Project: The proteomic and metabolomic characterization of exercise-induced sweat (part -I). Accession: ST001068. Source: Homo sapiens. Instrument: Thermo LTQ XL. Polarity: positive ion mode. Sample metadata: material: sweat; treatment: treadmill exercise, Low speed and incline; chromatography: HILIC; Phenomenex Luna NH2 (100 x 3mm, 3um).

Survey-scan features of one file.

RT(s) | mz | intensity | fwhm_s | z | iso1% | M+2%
3 | 217.105 | 1.4e5 | 2 | - | - | -
4 | 186.882 | 1.6e5 | 1 | - | - | -
12 | 217.104 | 1.7e5 | 2 | - | - | -
20 | 186.875 | 1.6e5 | 2 | - | - | -
22 | 195.122 | 1.7e5 | 23 | - | - | -
23 | 217.104 | 1.5e5 | 5 | - | - | -
23 | 124.086 | 1.7e5 | 14 | - | - | -
25 | 186.877 | 1.6e5 | 2 | - | - | -
26 | 90.055 | 1.6e5 | 4 | - | - | -
27 | 124.087 | 1.4e5 | 3 | - | - | -
33 | 350.326 | 2.8e5 | 1 | - | - | -
33 | 305.268 | 1.5e5 | 1 | - | - | -
33 | 464.430 | 1.8e5 | 1 | - | - | -
34 | 322.294 | 3.6e5 | 2 | - | - | -
34 | 366.321 | 3.2e5 | 2 | - | - | -
34 | 105.042 | 9.4e5 | 2 | - | - | -
34 | 64.015 | 5.2e6 | 2 | 1 | 3 | -
34 | 163.133 | 4.0e5 | 2 | - | - | -
34 | 335.218 | 2.2e5 | 1 | - | - | -
34 | 180.159 | 2.1e5 | 2 | - | - | -
35 | 427.159 | 1.7e5 | 2 | - | - | -
35 | 442.337 | 1.6e5 | 1 | - | - | -
35 | 116.070 | 2.0e5 | 2 | - | - | -
35 | 186.884 | 1.6e5 | 1 | - | - | -
35 | 207.159 | 2.9e5 | 2 | - | - | -
35 | 432.236 | 2.9e5 | 1 | - | - | -
35 | 500.377 | 2.3e5 | 2 | - | - | -
35 | 437.190 | 1.7e5 | 1 | - | - | -
36 | 251.185 | 4.3e5 | 1 | - | - | -
36 | 238.120 | 3.4e5 | 1 | - | - | -
39 | 256.175 | 1.7e6 | 1 | 1 | 11 | -
39 | 217.104 | 1.5e6 | 1 | - | - | -
39 | 344.227 | 1.2e6 | 1 | - | - | -
39 | 432.280 | 9.6e5 | 1 | 1 | 24 | -
39 | 476.305 | 7.2e5 | 1 | - | - | -
39 | 368.424 | 5.9e5 | 1 | - | - | -
39 | 520.331 | 5.8e5 | 1 | - | - | -
39 | 240.180 | 4.9e5 | 2 | - | - | -
39 | 283.174 | 4.3e5 | 1 | - | - | -
39 | 284.206 | 2.8e5 | 2 | - | - | -
39 | 277.105 | 2.1e5 | 1 | - | - | -
39 | 195.122 | 3.1e6 | 1 | 1 | 8 | -
39 | 239.148 | 1.8e6 | 1 | - | - | -
39 | 300.201 | 1.4e6 | 1 | 1 | 17 | -
39 | 212.149 | 1.4e6 | 1 | - | - | -
39 | 388.253 | 1.2e6 | 1 | 1 | 19 | -
39 | 261.130 | 6.5e5 | 1 | - | - | -
39 | 284.331 | 5.5e5 | 1 | - | - | -
39 | 372.241 | 3.4e5 | 1 | - | - | -
39 | 305.156 | 3.1e5 | 1 | - | - | -
39 | 332.330 | 2.4e5 | 1 | - | - | -
39 | 312.361 | 2.0e5 | 1 | - | - | -
40 | 328.320 | 8.3e5 | 1 | - | - | -
40 | 144.982 | 8.2e5 | 1 | - | - | -
40 | 230.247 | 6.8e5 | 1 | - | - | -
40 | 316.321 | 5.2e5 | 1 | - | - | -
40 | 288.289 | 4.5e5 | 1 | - | - | -
40 | 146.980 | 4.0e5 | 1 | - | - | -
40 | 300.289 | 3.9e6 | 1 | 1 | 18 | -
40 | 294.240 | 3.3e5 | 1 | - | - | -
40 | 272.258 | 8.1e6 | 1 | 1 | 18 | -
40 | 130.159 | 1.5e6 | 1 | - | - | -
40 | 330.310 | 3.1e5 | 1 | - | - | -
40 | 335.167 | 2.0e5 | 4 | - | - | -
40 | 107.966 | 1.9e5 | 2 | - | - | -
40 | 374.238 | 1.7e5 | 3 | - | - | -
41 | 206.138 | 1.5e6 | 5 | 1 | 9 | -
42 | 291.141 | 2.3e5 | 5 | - | - | -
45 | 186.882 | 1.4e5 | 2 | - | - | -
47 | 139.050 | 1.1e6 | 3 | - | - | -
47 | 144.982 | 2.2e5 | 6 | - | - | -
52 | 427.159 | 1.5e5 | 4 | - | - | -
53 | 64.015 | 1.4e7 | 5 | - | - | -
53 | 105.042 | 2.7e6 | 5 | 1 | 5 | -
53 | 79.989 | 1.4e6 | 5 | - | - | -
53 | 102.066 | 2.1e5 | 4 | - | - | -
53 | 322.270 | 1.7e5 | 2 | - | - | -
53 | 65.019 | 3.2e5 | 4 | - | - | -
53 | 121.071 | 1.7e5 | 4 | - | - | -
54 | 230.248 | 1.6e5 | 2 | - | - | -
54 | 61.039 | 4.1e6 | 4 | - | - | -
54 | 300.289 | 6.1e5 | 3 | - | - | -
54 | 78.066 | 3.5e5 | 4 | - | - | -
55 | 294.240 | 2.9e5 | 3 | - | - | -
55 | 272.258 | 1.9e6 | 3 | 1 | 17 | -
56 | 409.150 | 2.4e5 | 10 | - | - | -
56 | 96.044 | 1.4e5 | 4 | - | - | -
60 | 74.096 | 1.6e6 | 21 | - | - | -
62 | 102.127 | 1.6e5 | 4 | - | - | -
62 | 186.886 | 1.4e5 | 2 | - | - | -
63 | 124.086 | 1.4e5 | 5 | - | - | -
64 | 235.118 | 2.4e5 | 5 | - | - | -
66 | 139.050 | 9.9e6 | 4 | 1 | 7 | -
66 | 83.060 | 1.4e5 | 2 | - | - | -
67 | 87.091 | 1.5e5 | 9 | - | - | -
68 | 114.066 | 8.7e5 | 3 | - | - | -
69 | 195.122 | 1.9e5 | 10 | - | - | -
69 | 118.086 | 4.6e5 | 7 | - | - | -
70 | 74.060 | 1.7e5 | 26 | - | - | -
70 | 90.055 | 2.8e5 | 5 | - | - | -
73 | 195.122 | 1.5e5 | 2 | - | - | -
74 | 186.880 | 1.5e5 | 2 | - | - | -
77 | 104.107 | 6.5e6 | 2 | 1 | 6 | -
78 | 181.038 | 1.4e5 | 3 | - | - | -
79 | 287.044 | 1.4e5 | 4 | - | - | -
81 | 179.040 | 4.1e5 | 5 | - | - | -
81 | 177.043 | 5.0e5 | 3 | - | - | -
84 | 287.041 | 1.4e5 | 2 | - | - | -
85 | 186.872 | 1.5e5 | 2 | - | - | -
86 | 186.870 | 1.6e5 | 1 | - | - | -
87 | 72.081 | 1.5e5 | 6 | - | - | -
88 | 90.091 | 2.2e6 | 7 | 1 | 4 | -
88 | 104.107 | 2.3e5 | 4 | - | - | -
90 | 186.874 | 1.6e5 | 4 | - | - | -
91 | 217.104 | 1.5e5 | 7 | - | - | -
94 | 104.107 | 1.5e5 | 1 | - | - | -
96 | 74.060 | 1.8e5 | 55 | - | - | -
97 | 104.107 | 1.4e5 | 2 | - | - | -
97 | 87.091 | 1.4e5 | 11 | - | - | -
104 | 186.879 | 1.4e5 | 2 | - | - | -
109 | 217.104 | 1.6e5 | 6 | - | - | -
110 | 87.091 | 1.5e5 | 11 | - | - | -
111 | 186.870 | 1.6e5 | 1 | - | - | -
114 | 195.122 | 1.7e5 | 30 | - | - | -
117 | 217.104 | 2.1e5 | 2 | - | - | -
119 | 217.104 | 1.4e5 | 2 | - | - | -
120 | 61.039 | 1.6e5 | 7 | - | - | -
121 | 186.877 | 1.8e5 | 1 | - | - | -
124 | 217.104 | 2.6e5 | 2 | - | - | -
124 | 124.086 | 1.5e5 | 9 | - | - | -
126 | 217.104 | 1.6e5 | 1 | - | - | -
128 | 186.872 | 1.8e5 | 2 | - | - | -
129 | 100.112 | 4.3e5 | 133 | - | - | -
129 | 195.122 | 1.4e5 | 4 | - | - | -
137 | 217.104 | 1.7e5 | 7 | - | - | -
138 | 124.086 | 1.4e5 | 7 | - | - | -
139 | 195.122 | 1.6e5 | 14 | - | - | -
141 | 217.104 | 1.4e5 | 2 | - | - | -
148 | 217.104 | 2.3e5 | 4 | - | - | -
151 | 195.122 | 1.8e5 | 5 | - | - | -
154 | 87.091 | 1.5e5 | 15 | - | - | -
155 | 182.160 | 1.9e5 | 8 | - | - | -
157 | 217.104 | 2.9e5 | 1 | - | - | -
158 | 115.086 | 1.0e6 | 10 | - | - | -
161 | 88.075 | 2.8e5 | 80 | - | - | -
162 | 195.123 | 1.6e5 | 13 | - | - | -
163 | 409.150 | 1.6e5 | 3 | - | - | -
164 | 124.086 | 1.4e5 | 4 | - | - | -
167 | 186.877 | 1.7e5 | 1 | - | - | -
170 | 176.113 | 1.0e7 | 9 | - | - | -
170 | 166.086 | 8.9e5 | 9 | - | - | -
171 | 186.875 | 1.4e5 | 1 | - | - | -
171 | 427.160 | 2.9e5 | 17 | - | - | -
171 | 353.122 | 1.4e5 | 1 | - | - | -
172 | 175.109 | 7.3e5 | 8 | - | - | -
172 | 129.104 | 5.2e5 | 8 | - | - | -
172 | 133.105 | 1.5e5 | 11 | - | - | -
177 | 90.055 | 1.4e5 | 7 | - | - | -
179 | 105.042 | 4.8e5 | 25 | - | - | -
179 | 409.149 | 1.9e5 | 14 | - | - | -
180 | 139.119 | 1.8e7 | 16 | - | - | -
180 | 132.102 | 2.3e6 | 17 | 1 | 6 | -
180 | 92.110 | 1.3e6 | 15 | - | - | -
180 | 138.116 | 7.1e5 | 15 | - | - | -
180 | 86.096 | 2.9e5 | 4 | - | - | -
182 | 195.122 | 1.6e5 | 8 | - | - | -
183 | 62.060 | 1.9e5 | 11 | - | - | -
184 | 74.060 | 1.6e5 | 60 | - | - | -
187 | 186.873 | 1.4e5 | 2 | - | - | -
191 | 195.123 | 1.5e5 | 1 | - | - | -
194 | 217.104 | 1.4e5 | 8 | - | - | -
194 | 195.122 | 1.7e5 | 2 | - | - | -
196 | 122.081 | 1.9e5 | 12 | - | - | -
197 | 195.123 | 1.4e5 | 4 | - | - | -
198 | 90.054 | 1.4e5 | 3 | - | - | -
201 | 156.072 | 6.6e6 | 8 | - | - | -
202 | 155.069 | 3.0e5 | 8 | - | - | -
202 | 109.063 | 1.9e5 | 7 | - | - | -
202 | 409.148 | 1.8e5 | 5 | - | - | -
202 | 150.058 | 1.4e5 | 2 | - | - | -
203 | 138.048 | 3.8e5 | 8 | - | - | -
203 | 158.068 | 2.7e5 | 8 | - | - | -
203 | 186.876 | 1.5e5 | 1 | - | - | -
205 | 125.937 | 1.4e5 | 10 | - | - | -
206 | 409.149 | 1.7e5 | 3 | - | - | -
207 | 195.122 | 1.4e5 | 5 | - | - | -
210 | 186.874 | 1.4e5 | 1 | - | - | -
211 | 84.911 | 1.6e5 | 13 | - | - | -
212 | 195.122 | 1.7e5 | 6 | - | - | -
214 | 409.147 | 1.5e5 | 2 | - | - | -
216 | 205.097 | 7.3e5 | 6 | - | - | -
216 | 409.150 | 2.1e5 | 6 | - | - | -
218 | 77.091 | 5.2e5 | 8 | - | - | -
218 | 427.160 | 2.4e5 | 6 | - | - | -
218 | 72.081 | 2.1e5 | 7 | - | - | -
218 | 118.086 | 1.7e6 | 8 | - | - | -
218 | 186.862 | 1.4e5 | 1 | - | - | -
219 | 124.100 | 6.2e6 | 9 | - | - | -
219 | 186.876 | 1.6e5 | 2 | - | - | -
220 | 121.081 | 4.0e5 | 7 | - | - | -
